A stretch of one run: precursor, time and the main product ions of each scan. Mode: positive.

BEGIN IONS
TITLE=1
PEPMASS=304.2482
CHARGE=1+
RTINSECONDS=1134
111.1169 63
91.0543 7
83.0855 4
69.0700 100
55.0546 16
53.0026 9
END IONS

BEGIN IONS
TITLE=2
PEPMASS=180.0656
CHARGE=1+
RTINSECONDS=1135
152.0621 3
105.0336 100
95.0492 8
81.0335 4
77.0385 3
56.9651 17
53.0390 34
51.0233 5
END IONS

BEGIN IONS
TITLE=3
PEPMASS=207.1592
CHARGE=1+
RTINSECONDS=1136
133.0860 7
130.0863 3
107.0703 9
101.0961 14
89.0597 100
83.0855 4
73.0648 2
59.0494 2
57.0702 50
55.0546 30
53.0026 7
END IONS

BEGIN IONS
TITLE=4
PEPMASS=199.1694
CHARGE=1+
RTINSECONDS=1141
111.1169 33
83.0855 3
71.0492 3
69.0700 100
57.0702 2
55.0546 19
53.0026 12
END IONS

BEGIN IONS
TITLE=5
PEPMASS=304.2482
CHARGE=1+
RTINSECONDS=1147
111.1169 72
91.0543 6
83.0855 4
69.0700 100
55.0546 23
53.0026 9
END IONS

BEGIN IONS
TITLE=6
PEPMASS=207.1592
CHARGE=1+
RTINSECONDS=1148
133.0859 7
130.0862 2
107.0702 9
101.0961 13
96.0444 2
89.0597 100
83.0855 8
59.0494 2
57.0702 57
55.0546 26
53.0025 7
END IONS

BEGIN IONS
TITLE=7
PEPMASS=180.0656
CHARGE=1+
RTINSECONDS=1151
152.0624 3
105.0336 100
95.0492 11
81.0334 4
77.0386 4
56.9651 16
53.0390 36
51.0234 7
END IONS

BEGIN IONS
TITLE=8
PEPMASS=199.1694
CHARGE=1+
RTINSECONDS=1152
111.1169 29
83.0856 3
69.0700 100
57.0703 2
55.0546 23
53.0026 14
END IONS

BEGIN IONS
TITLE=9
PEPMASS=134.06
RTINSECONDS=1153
121.9660 4
77.0427 82
77.0364 17
76.0394 100
64.9274 5
62.9292 7
END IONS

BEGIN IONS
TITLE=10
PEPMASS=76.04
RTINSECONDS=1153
76.0394 8
59.0733 38
58.0655 100
53.0026 3
END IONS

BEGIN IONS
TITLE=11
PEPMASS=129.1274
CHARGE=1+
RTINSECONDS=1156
112.0996 4
111.1169 13
88.9524 3
88.0758 12
84.0807 8
84.0443 7
83.0855 6
83.0604 22
73.0649 27
71.0856 15
70.0652 3
69.0700 100
68.9972 6
59.0494 10
57.0702 22
56.0498 3
55.0546 53
53.0026 11
END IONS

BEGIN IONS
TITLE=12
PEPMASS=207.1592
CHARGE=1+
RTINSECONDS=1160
151.0969 2
133.0860 8
130.0862 2
107.0703 6
101.0962 18
89.0597 100
83.0855 8
73.0648 5
59.0495 3
57.0702 59
55.0546 27
53.0026 6
END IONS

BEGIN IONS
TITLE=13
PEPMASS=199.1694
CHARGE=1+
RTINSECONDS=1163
111.1169 31
83.0855 3
71.0493 2
69.0700 100
57.0703 2
55.0546 19
53.0026 11
END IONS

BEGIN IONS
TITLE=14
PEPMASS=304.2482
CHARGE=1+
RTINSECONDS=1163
111.1169 75
91.0543 5
83.0855 2
69.0700 100
57.0702 5
55.0546 17
53.0026 9
END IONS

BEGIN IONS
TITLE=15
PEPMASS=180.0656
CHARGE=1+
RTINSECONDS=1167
105.0335 100
95.0491 8
77.0385 3
56.9651 17
53.0390 38
51.0233 5
END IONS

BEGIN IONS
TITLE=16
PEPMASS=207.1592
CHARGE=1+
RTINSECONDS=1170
133.0860 6
130.0863 2
107.0704 7
101.0962 11
89.0597 100
83.0855 5
59.0495 3
57.0702 59
55.0546 26
53.0026 8
END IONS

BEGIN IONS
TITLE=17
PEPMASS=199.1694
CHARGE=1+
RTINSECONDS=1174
111.1169 28
83.0855 4
71.0492 3
69.0700 100
55.0546 18
53.0026 12
END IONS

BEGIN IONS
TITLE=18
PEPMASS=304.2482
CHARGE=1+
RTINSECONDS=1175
111.1169 70
91.0543 6
69.0700 100
55.0546 20
53.0026 7
END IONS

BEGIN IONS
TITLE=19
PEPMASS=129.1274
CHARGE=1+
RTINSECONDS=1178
112.0999 3
111.9685 4
111.1169 12
88.0757 19
85.1011 2
84.0808 8
84.0444 10
83.0856 6
83.0605 21
73.0648 30
71.0856 8
69.0700 100
68.9972 8
59.0494 11
57.0702 23
56.0498 4
55.0546 56
53.0026 14
END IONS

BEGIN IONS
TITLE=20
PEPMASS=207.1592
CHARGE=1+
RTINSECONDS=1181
133.0859 7
130.0863 5
107.0703 11
101.0961 17
89.0597 100
83.0855 6
73.0648 3
59.0494 3
57.0702 65
55.0546 22
53.0026 10
END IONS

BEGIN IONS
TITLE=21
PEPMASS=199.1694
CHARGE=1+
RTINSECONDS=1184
111.1169 30
83.0855 4
71.0492 2
69.0700 100
57.0702 2
55.0546 17
53.0026 11
END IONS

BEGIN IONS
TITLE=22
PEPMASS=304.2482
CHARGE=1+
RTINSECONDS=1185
111.1169 79
91.0542 6
83.0854 4
71.0491 3
69.0700 100
55.0546 18
53.0026 10
END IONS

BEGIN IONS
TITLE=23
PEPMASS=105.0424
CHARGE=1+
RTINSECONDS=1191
64.0160 100
63.9260 5
53.0389 35
END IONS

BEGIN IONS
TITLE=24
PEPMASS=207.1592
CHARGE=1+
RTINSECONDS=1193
133.0859 6
130.0865 3
107.0702 7
101.0961 9
89.0597 100
83.0855 7
59.0494 2
57.0702 60
55.0546 26
53.0026 5
END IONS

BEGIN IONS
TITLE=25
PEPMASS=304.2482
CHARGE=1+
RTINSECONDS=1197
111.1169 69
91.0543 6
69.0700 100
55.0546 23
53.0026 10
END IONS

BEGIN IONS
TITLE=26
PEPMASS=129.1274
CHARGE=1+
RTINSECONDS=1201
111.9683 4
111.1169 15
88.0758 17
85.1014 3
84.0807 3
84.0444 3
83.0856 6
83.0605 22
73.0649 28
71.0856 7
70.0652 3
69.0700 100
68.9972 2
59.0494 8
57.0702 26
56.9651 2
55.0546 46
53.0026 13
END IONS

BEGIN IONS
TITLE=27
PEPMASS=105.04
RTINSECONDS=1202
65.9890 4
64.0160 100
57.0357 4
53.0389 11
END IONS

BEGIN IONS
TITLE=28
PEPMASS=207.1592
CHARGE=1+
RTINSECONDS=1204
133.0859 8
130.0865 2
107.0704 7
101.0962 14
89.0597 100
83.0855 4
57.0702 60
55.0546 28
53.0025 9
END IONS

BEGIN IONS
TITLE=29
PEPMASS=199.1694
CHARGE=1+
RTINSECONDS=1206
111.1169 32
83.0855 4
71.0492 2
69.0700 100
57.0702 3
55.0546 18
53.0026 10
END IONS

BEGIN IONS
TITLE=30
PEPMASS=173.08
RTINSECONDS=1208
173.0785 58
147.8571 2
98.9841 15
97.9495 2
90.9767 100
86.0965 4
85.0650 2
67.0543 2
58.0366 2
END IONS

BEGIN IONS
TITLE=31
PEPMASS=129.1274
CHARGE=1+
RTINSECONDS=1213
111.9686 2
111.1170 14
88.0757 16
84.0808 4
84.0444 3
83.0856 4
83.0604 21
73.0649 31
71.0856 12
69.0700 100
59.0494 11
57.0702 29
56.0498 3
55.0546 50
53.0026 17
END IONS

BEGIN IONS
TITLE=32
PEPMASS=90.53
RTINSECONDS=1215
72.0809 17
66.8811 11
65.0387 100
62.9820 99
END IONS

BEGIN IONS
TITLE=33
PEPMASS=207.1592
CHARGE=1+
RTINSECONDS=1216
163.1773 2
151.0968 3
133.0860 5
130.0865 4
107.0703 10
101.0961 12
89.0597 100
83.0854 11
60.9905 2
60.9871 2
59.0473 2
57.0702 60
55.0546 31
53.0025 5
END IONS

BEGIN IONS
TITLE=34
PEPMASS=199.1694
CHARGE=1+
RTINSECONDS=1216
111.1169 33
83.0855 4
71.0493 3
69.0700 100
57.0702 3
55.0546 20
53.0026 11
END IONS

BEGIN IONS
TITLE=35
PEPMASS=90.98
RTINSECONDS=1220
80.1027 10
65.0388 100
62.9819 49
END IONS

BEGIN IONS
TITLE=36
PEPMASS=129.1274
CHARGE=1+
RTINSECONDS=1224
129.1276 2
112.0994 2
111.9686 3
111.1169 16
88.0757 10
84.0808 7
84.0445 8
83.0854 4
83.0604 28
73.0648 29
71.0855 14
69.0700 100
68.9972 3
59.0494 9
57.0702 34
56.0498 4
55.0546 51
53.0026 15
END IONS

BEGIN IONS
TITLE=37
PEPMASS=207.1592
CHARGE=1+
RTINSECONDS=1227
151.0970 2
133.0861 4
130.0863 2
107.0702 11
101.0962 13
89.0597 100
83.0856 6
57.0702 63
55.0546 28
53.0390 2
53.0026 3
END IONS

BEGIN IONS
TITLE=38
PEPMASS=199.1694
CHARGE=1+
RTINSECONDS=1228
111.1169 32
83.0855 3
71.0493 2
69.0700 100
57.0702 3
55.0546 17
53.0026 10
END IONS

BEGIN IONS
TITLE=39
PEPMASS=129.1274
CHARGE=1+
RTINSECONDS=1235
111.9684 8
111.1170 12
106.9628 3
88.0758 17
84.0807 8
84.0444 6
83.0855 8
83.0603 17
83.0492 3
73.0648 24
71.0856 13
69.0700 100
59.0494 9
57.0702 29
56.9651 3
56.0498 4
55.0546 54
53.0026 16
END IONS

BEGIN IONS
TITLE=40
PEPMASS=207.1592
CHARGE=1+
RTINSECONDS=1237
151.0966 2
133.0859 7
130.0862 3
107.0702 8
101.0961 13
89.0597 100
83.0855 5
57.0702 55
55.0546 24
53.0025 5
END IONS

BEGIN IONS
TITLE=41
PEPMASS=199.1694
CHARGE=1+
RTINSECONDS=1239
111.1169 30
83.0855 4
71.0493 2
69.0700 100
57.0703 2
55.0546 19
53.0026 11
END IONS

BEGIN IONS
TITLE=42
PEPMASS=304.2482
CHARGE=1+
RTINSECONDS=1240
111.1169 63
91.0542 6
83.0855 5
69.0700 100
55.0546 17
53.0026 11
END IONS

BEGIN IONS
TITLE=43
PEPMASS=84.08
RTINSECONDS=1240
84.0808 100
56.0498 57
55.0546 2
53.9978 2
53.0026 33
END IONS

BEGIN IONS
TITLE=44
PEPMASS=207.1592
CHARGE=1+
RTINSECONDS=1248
151.0969 3
133.0858 6
107.0702 9
101.0961 16
89.0597 100
83.0855 6
73.0648 3
57.0702 68
55.0546 28
53.0025 9
END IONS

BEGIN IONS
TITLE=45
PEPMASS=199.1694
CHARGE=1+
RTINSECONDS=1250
111.1169 32
83.0855 3
71.0492 3
69.0700 100
67.0544 2
57.0702 2
55.0546 20
53.0026 11
END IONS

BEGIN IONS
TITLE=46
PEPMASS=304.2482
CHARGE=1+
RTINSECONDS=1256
111.1168 71
91.0542 5
83.0855 2
69.0699 100
55.0546 15
53.0025 7
END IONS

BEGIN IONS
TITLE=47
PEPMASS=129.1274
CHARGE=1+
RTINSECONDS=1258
111.9683 4
111.1169 14
88.0757 12
85.1012 2
84.0807 6
84.0444 10
83.0855 9
83.0604 23
73.0649 27
71.0856 14
69.0700 100
68.9972 9
59.0494 8
57.0702 28
56.0498 4
55.0546 57
53.0026 14
END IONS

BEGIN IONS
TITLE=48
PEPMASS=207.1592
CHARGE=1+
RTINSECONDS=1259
151.0968 2
133.0859 8
130.0864 4
107.0702 6
101.0961 12
89.0597 100
83.0854 6
73.0647 3
57.0702 58
55.0546 26
53.0025 8
END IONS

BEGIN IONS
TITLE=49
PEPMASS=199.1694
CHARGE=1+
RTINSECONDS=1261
111.1169 32
83.0855 3
71.0492 3
69.0700 100
57.0702 2
55.0546 20
53.0026 10
END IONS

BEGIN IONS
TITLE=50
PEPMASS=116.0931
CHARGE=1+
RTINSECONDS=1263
116.0931 8
99.0665 2
85.0510 2
74.0713 10
70.0652 8
60.0559 100
57.0702 5
57.0451 37
END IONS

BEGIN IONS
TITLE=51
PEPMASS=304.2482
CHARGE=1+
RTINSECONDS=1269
111.1169 65
91.0542 5
69.0700 100
55.0546 18
53.0026 8
END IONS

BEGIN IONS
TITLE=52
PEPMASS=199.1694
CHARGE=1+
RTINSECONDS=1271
111.1169 33
83.0855 4
71.0492 3
69.0700 100
67.0544 2
57.0702 3
55.0546 19
53.0026 12
END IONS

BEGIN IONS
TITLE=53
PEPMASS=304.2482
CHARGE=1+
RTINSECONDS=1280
111.1169 69
91.0543 5
69.0700 100
55.0546 16
53.0026 10
END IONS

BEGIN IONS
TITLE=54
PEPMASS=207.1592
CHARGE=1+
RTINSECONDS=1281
133.0860 8
130.0865 2
107.0703 7
101.0961 14
89.0597 100
83.0855 5
73.0648 2
59.0494 2
57.0702 63
55.0546 21
53.0026 8
END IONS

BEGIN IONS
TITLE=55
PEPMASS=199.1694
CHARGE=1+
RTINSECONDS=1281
111.1168 35
83.0855 4
71.0492 2
69.0700 100
57.0702 3
55.0546 19
53.0026 11
END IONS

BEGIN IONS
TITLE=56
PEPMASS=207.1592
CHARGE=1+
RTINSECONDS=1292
151.0965 2
133.0860 6
130.0863 2
107.0704 5
101.0962 16
89.0598 100
83.0854 7
73.0648 3
57.0702 56
55.0546 26
53.0025 7
END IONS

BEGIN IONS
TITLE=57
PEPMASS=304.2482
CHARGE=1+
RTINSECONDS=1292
111.1169 72
91.0543 6
69.0700 100
55.0546 22
53.0026 11
END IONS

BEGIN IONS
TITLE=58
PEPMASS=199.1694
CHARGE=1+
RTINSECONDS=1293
111.1168 35
83.0855 3
71.0492 3
69.0700 100
55.0546 17
53.0026 10
END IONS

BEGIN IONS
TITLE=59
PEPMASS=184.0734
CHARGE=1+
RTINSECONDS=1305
184.0734 42
124.9999 55
104.1070 6
98.9842 72
86.0964 100
71.0730 41
60.0811 23
58.0654 5
56.0498 8
END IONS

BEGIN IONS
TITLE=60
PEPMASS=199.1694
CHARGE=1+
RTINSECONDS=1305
111.1168 33
83.0854 4
71.0492 3
69.0699 100
57.0702 2
55.0546 19
53.0026 11
END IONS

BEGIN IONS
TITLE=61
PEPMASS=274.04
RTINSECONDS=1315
228.0376 16
206.0553 10
168.9639 100
146.9817 8
124.9377 4
121.0287 4
86.0965 36
71.0731 15
70.0651 2
56.0498 3
END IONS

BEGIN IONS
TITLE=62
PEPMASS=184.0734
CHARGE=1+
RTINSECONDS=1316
184.0735 47
124.9999 55
104.1070 6
98.9842 78
86.0964 100
71.0730 43
60.0811 23
58.0654 7
56.0498 9
END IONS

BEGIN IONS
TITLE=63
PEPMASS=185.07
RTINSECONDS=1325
126.0032 20
124.9999 32
116.9947 4
105.1104 5
99.9881 2
98.9842 85
87.0998 100
86.0964 3
72.0764 33
71.0730 10
61.0844 14
60.0811 11
59.0688 4
58.0654 3
57.0532 5
56.0498 4
END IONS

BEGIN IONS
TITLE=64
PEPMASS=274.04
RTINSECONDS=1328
228.0371 18
206.0556 16
168.9638 100
146.9819 20
135.1171 2
124.9376 7
121.0285 4
86.0965 56
71.0731 29
65.0387 2
56.0498 4
END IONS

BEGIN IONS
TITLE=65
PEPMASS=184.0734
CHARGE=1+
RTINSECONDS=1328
184.0734 45
124.9999 53
104.1070 6
98.9842 70
86.0964 100
71.0730 36
60.0811 22
58.0654 5
56.0498 9
END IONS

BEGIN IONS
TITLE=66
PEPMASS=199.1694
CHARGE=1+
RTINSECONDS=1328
111.1169 32
83.0855 3
71.0492 3
69.0700 100
57.0702 3
55.0546 20
53.0026 12
END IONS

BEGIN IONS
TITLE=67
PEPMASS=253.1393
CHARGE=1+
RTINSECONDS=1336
236.1128 11
235.1290 10
115.0390 7
114.0550 4
101.0710 3
98.9843 3
97.0285 10
86.0600 6
85.0286 11
81.0335 10
75.0918 85
73.0284 10
71.0127 3
69.0337 18
61.0286 6
59.0495 18
58.0655 100
57.0338 11
END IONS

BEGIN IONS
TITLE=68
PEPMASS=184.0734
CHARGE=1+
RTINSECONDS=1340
184.0735 47
124.9999 58
104.1070 6
98.9842 80
86.0965 100
71.0730 43
60.0811 22
58.0655 5
56.0498 9
END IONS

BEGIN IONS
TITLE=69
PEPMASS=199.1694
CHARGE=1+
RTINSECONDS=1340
111.1169 33
83.0855 3
71.0492 3
69.0700 100
57.0702 3
55.0546 19
53.0026 11
END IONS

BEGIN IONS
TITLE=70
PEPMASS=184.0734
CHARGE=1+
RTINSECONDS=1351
184.0734 47
124.9999 56
104.1070 5
98.9842 77
86.0964 100
71.0730 46
60.0811 25
58.0654 7
56.0498 8
END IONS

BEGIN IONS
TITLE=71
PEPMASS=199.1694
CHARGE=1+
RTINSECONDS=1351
111.1168 30
83.0855 3
71.0492 3
69.0700 100
57.0702 2
55.0546 20
53.0026 11
END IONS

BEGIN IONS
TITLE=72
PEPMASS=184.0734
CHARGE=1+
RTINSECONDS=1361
184.0734 43
124.9999 57
104.1069 5
98.9842 79
86.0964 100
71.0730 44
60.0811 23
58.0654 6
56.0498 8
END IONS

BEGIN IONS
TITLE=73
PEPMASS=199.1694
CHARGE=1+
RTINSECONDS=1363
111.1169 33
83.0855 4
71.0492 2
69.0700 100
57.0702 2
55.0546 21
53.0026 12
END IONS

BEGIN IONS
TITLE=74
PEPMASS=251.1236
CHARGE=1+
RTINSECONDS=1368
234.0972 44
180.0657 16
174.0761 16
115.0629 18
114.0550 53
98.9842 15
97.0284 45
96.0444 13
95.0127 24
87.0314 8
86.0236 17
85.0284 24
75.0917 71
71.0128 78
68.0495 16
59.0494 50
58.0654 100
56.0498 20
END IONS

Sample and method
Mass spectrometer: Q Exactive
Study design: Reference metabolite standards were measured by pHILIC and HILIC LC-MS and MS/MS for metabolite identification. Standards were split into three mixtures to limit solubility, co-elution and isomer problems.
Material: metabolite standard mixture 2 (amino acids, organic acids, sugars, lactones, carnitine, choline)
Run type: standard
Method: MS/MS fragmentation, positive mode
Dataset: Glasgow Polyomics Metabolite Standards (mainly amino acid, sugar, nucleotide, and TCA cycle metabolism) measured with pHILIC and HILIC gradients
Repository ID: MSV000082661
